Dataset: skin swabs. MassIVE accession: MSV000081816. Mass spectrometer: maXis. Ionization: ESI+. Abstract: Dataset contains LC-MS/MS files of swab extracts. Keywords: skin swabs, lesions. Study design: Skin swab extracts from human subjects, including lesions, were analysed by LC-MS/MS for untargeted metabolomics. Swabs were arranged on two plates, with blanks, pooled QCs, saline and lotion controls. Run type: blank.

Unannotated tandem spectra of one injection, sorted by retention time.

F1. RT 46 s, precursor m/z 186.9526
100.967 17
101.960 10
118.980 17
119.974 40
120.972 15
121.972 22
127.965 9
129.964 20
136.962 16
139.967 6
141.957 60
142.990 13
143.957 17
145.927 97
145.952 55
145.974 18
146.955 22
156.066 17
156.980 13
157.975 16
159.969 32
161.963 12
162.977 13
163.938 68
163.964 100
165.148 6
181.948 70
186.954 45

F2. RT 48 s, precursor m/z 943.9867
484.676 11
540.601 9
541.830 9
602.670 5
704.736 7
779.402 14
801.740 8
895.696 5
916.151 5
943.985 100

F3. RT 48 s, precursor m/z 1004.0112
346.822 10
526.670 4
548.688 6
622.607 4
758.818 8
789.586 9
889.792 5
943.989 100
944.080 10
944.987 11
946.023 3

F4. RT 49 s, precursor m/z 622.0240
226.909 3
227.982 6
228.908 6
245.940 4
246.926 4
247.934 4
250.914 3
250.973 3
254.916 8
285.942 6
294.292 5
307.946 4
309.951 8
312.952 7
332.940 3
371.996 4
373.953 4
411.979 7
455.988 2
475.996 5
477.983 19
520.017 4
540.003 6
541.013 4
622.027 100

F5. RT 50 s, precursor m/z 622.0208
140.063 5
225.931 6
227.928 8
238.971 4
247.930 5
254.923 1
267.944 8
269.928 6
274.948 7
289.943 4
308.932 3
309.947 11
311.926 6
331.944 7
332.934 7
336.769 1
351.961 5
360.865 4
391.981 5
392.982 4
407.166 2
411.986 3
415.977 4
435.969 4
441.296 7
444.079 6
457.977 10
466.754 3
475.988 5
477.984 5
479.724 2
558.018 5
561.133 2
619.621 4
622.029 100

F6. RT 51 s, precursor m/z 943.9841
453.722 7
547.769 12
565.865 5
627.769 4
668.607 6
943.991 100

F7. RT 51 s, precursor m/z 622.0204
149.947 5
194.969 5
216.913 7
227.988 7
228.906 6
245.935 3
247.898 7
248.905 7
248.980 6
251.921 4
279.148 5
288.990 6
332.940 11
344.016 6
352.944 3
374.034 7
411.976 5
415.977 3
476.985 2
477.985 15
478.015 11
495.999 5
540.003 8
558.020 3
582.816 5
616.929 1
622.026 100

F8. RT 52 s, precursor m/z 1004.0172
87.053 19
327.802 9
459.821 7
501.667 8
542.915 9
584.690 7
697.064 7
751.680 10
752.415 8
906.097 3
907.554 10
928.302 4
943.996 100
944.981 18
945.436 7

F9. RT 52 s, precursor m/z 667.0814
191.956 6
226.105 7
300.840 10
331.960 8
349.950 5
395.834 3
404.756 5
413.978 17
446.769 2
457.989 12
461.991 6
475.997 9
498.822 3
540.019 13
541.035 9
558.018 7
622.032 100
623.038 18
623.641 4
624.046 7

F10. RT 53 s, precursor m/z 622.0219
167.938 5
246.919 3
247.888 4
258.769 6
267.941 7
287.952 3
290.927 4
304.746 3
311.948 5
331.952 11
332.943 6
333.949 6
393.971 9
413.979 7
416.958 4
455.986 8
477.982 6
492.684 4
494.685 2
540.007 11
543.183 5
557.876 2
558.029 6
617.644 2
622.030 100

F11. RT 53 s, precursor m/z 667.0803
183.959 7
228.121 7
229.935 13
254.929 10
269.930 6
287.945 10
351.962 6
357.844 8
455.907 8
475.989 12
477.987 7
489.429 3
513.949 6
519.994 9
524.064 6
540.013 10
563.871 4
600.869 6
622.030 100
622.162 7
622.489 7
623.011 7
623.045 12
623.963 3

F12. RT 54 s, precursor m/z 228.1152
82.944 16
107.081 7
149.048 15
186.955 20
210.927 16
228.118 100

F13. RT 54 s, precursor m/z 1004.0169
77.081 14
86.086 16
228.120 10
258.812 11
658.512 7
670.107 12
807.144 10
893.947 5
904.446 6
944.004 100
944.084 5
944.987 20
945.044 11
945.988 9

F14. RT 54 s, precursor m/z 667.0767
147.048 9
175.006 19
215.987 12
393.962 11
416.138 3
455.985 12
478.000 6
540.022 16
552.771 8
587.800 11
622.025 100
623.028 26
628.719 5

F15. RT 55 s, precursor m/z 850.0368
173.995 15
238.010 8
258.036 4
340.921 17
411.926 12
452.951 11
501.949 14
529.874 6
544.830 11
545.141 13
549.008 8
583.956 5
606.775 20
760.086 9
787.472 8
807.941 23
807.996 100
809.009 25
810.030 13
812.454 15
850.035 30

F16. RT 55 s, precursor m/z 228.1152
117.933 9
145.924 6
146.079 6
146.186 4
151.986 11
186.955 7
209.953 8
228.119 100

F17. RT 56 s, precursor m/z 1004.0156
302.040 10
445.769 18
693.766 9
769.096 9
919.051 9
943.989 100
945.005 38
945.996 8
976.558 15
985.046 13

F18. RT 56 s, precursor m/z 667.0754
184.968 26
212.914 5
249.993 13
269.937 29
272.974 20
273.015 18
290.932 13
295.190 19
313.209 13
335.955 17
345.842 29
363.651 4
376.836 3
393.978 18
411.915 13
457.985 12
478.012 39
480.846 21
501.394 12
503.905 18
539.510 7
540.005 15
622.029 100
623.032 35
623.964 9
627.660 5

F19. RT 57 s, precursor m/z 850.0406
228.124 34
247.936 39
280.834 28
511.834 55
532.733 26
635.959 11
655.956 48
675.972 46
702.728 29
769.642 28
808.020 78
808.139 8
809.009 100
810.028 20

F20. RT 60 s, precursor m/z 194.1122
152.058 100
180.729 16

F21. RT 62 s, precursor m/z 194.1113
131.998 3
135.040 22
152.893 6
153.052 22
194.115 100

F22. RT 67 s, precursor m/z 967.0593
250.912 3
677.980 5
789.991 11
791.979 2
920.309 2
922.011 100
922.169 2
923.010 19
924.041 6

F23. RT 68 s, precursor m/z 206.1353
160.970 11
170.117 8
188.129 11
206.136 100

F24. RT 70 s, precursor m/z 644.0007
307.990 22
378.812 16
379.910 32
446.898 19
461.037 19
510.883 6
534.932 14
541.854 4
550.330 13
568.904 14
637.853 20
644.008 100

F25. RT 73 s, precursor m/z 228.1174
145.921 80
145.935 100
163.939 50
182.949 48
186.956 81

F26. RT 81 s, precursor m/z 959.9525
229.116 82
268.950 65
328.967 51
566.597 64
651.684 59
741.231 19
811.661 53
854.566 46
905.346 50
921.055 72
922.017 100
924.328 45
958.007 59

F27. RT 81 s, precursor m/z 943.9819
474.763 100

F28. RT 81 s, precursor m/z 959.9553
273.914 12
306.876 14
620.610 8
642.611 11
672.869 15
704.479 13
713.943 11
769.664 10
771.884 7
900.429 8
922.009 18
957.981 9
959.965 100

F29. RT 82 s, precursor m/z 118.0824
118.042 23
118.086 100
118.112 17
118.360 5

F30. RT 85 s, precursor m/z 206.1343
76.076 13
102.053 11
103.076 11
175.111 8
188.094 5
206.136 100

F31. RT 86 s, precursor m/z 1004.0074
98.017 2
151.129 8
208.761 5
226.103 11
439.109 7
444.792 6
566.701 6
579.114 8
594.780 5
598.659 3
662.050 5
696.901 4
757.276 4
903.699 11
942.966 5
943.992 100
944.067 9
944.144 5
944.984 16
952.095 2
957.952 5
985.107 7

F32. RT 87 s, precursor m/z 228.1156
184.959 64
186.019 37
186.957 100
210.120 51

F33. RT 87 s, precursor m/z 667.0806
207.985 4
225.937 7
251.924 9
268.984 6
304.995 9
311.954 10
331.951 8
333.946 5
353.959 13
393.977 7
398.962 7
413.968 10
418.012 7
435.978 6
450.685 4
455.984 5
475.993 6
477.989 3
481.698 6
552.326 6
597.020 6
602.029 6
622.030 100
623.026 19
624.048 8

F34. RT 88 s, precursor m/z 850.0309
228.121 14
264.947 10
337.933 11
354.991 9
388.983 10
412.935 11
432.222 8
514.924 12
583.967 12
650.088 10
675.974 11
695.992 9
716.605 17
796.779 10
797.530 4
808.003 100
809.002 23

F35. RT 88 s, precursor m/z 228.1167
166.084 20
204.962 4
209.177 11
228.116 100

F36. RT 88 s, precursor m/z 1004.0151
244.090 11
509.996 10
610.842 5
630.004 8
676.511 14
762.571 11
783.018 5
864.878 13
944.005 100
944.635 4
945.006 16
945.248 7
956.011 13
957.982 11

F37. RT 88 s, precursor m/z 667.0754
218.002 7
248.914 6
266.871 7
302.800 4
322.830 10
329.967 9
373.949 5
393.972 8
395.969 9
407.735 6
411.974 7
475.981 7
477.995 11
541.031 9
558.003 10
558.057 5
582.774 5
589.872 4
609.294 5
622.029 100
623.036 14
625.685 2
626.667 7

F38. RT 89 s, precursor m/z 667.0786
163.943 10
269.944 13
332.967 6
341.740 8
391.982 8
438.774 8
477.995 20
508.727 6
539.995 23
541.009 5
543.582 11
615.909 5
622.030 100
622.101 22
623.009 10

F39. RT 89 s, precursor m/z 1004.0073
250.911 11
389.857 26
532.024 10
608.736 8
639.910 9
654.616 11
688.839 5
712.571 11
795.090 11
912.664 10
928.534 15
943.820 11
943.995 100
945.030 8
956.067 8

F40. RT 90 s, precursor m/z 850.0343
227.896 37
230.927 30
289.963 19
345.019 24
387.935 18
389.999 23
461.931 14
543.947 19
563.973 20
583.981 20
584.047 4
656.986 19
670.681 20
675.977 36
687.345 15
807.993 100
808.081 17
809.015 18
